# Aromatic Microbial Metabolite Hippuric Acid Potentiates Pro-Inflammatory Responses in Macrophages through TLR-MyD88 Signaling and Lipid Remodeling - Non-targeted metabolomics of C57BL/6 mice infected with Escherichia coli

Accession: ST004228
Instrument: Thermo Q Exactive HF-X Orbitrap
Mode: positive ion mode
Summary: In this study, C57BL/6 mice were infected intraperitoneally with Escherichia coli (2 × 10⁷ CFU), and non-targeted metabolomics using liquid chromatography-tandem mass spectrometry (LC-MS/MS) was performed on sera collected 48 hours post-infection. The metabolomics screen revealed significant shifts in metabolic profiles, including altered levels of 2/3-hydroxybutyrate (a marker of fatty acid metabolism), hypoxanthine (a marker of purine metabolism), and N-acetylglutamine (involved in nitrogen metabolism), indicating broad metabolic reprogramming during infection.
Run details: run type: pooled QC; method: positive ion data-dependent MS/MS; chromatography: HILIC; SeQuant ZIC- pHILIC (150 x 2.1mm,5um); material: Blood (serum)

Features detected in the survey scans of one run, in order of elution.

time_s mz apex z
752 122.0815 6.4e6 -
752 59.0607 5.3e6 -
753 135.1019 5.5e6 -
753 86.0603 1.1e6 -
753 394.8921 5.2e5 -
754 100.1124 4.0e5 -
757 254.9490 3.9e5 -
757 194.0785 4.5e5 -
758 198.9537 3.0e6 -
759 191.1395 2.2e6 1
759 124.0873 1.1e6 -
759 404.1758 6.9e5 1
759 176.9763 4.6e5 -
760 202.5917 8.3e5 -
761 61.0400 1.7e6 -
761 128.1073 3.4e5 -
763 152.1285 2.1e6 -
763 91.0545 1.8e6 -
764 194.0850 5.7e6 -
764 156.0772 2.2e6 -
765 133.0975 6.9e6 -
765 167.1547 3.6e5 -
765 212.0901 5.8e5 -
767 86.0967 5.5e5 -
771 122.0815 6.4e6 -
771 88.0759 6.3e6 -
771 156.0772 4.5e6 -
771 115.0869 2.0e6 -
771 70.0654 4.3e5 -
771 171.1132 4.3e6 -
772 217.1075 3.5e6 -
772 114.0553 1.5e6 -
772 85.0763 3.3e5 -
773 152.1286 2.1e6 -
774 118.0866 5.8e6 -
774 171.0962 1.0e6 -
775 122.0816 6.5e6 -
775 158.9611 9.6e5 -
776 194.0851 6.4e6 -
776 88.0760 6.3e6 -
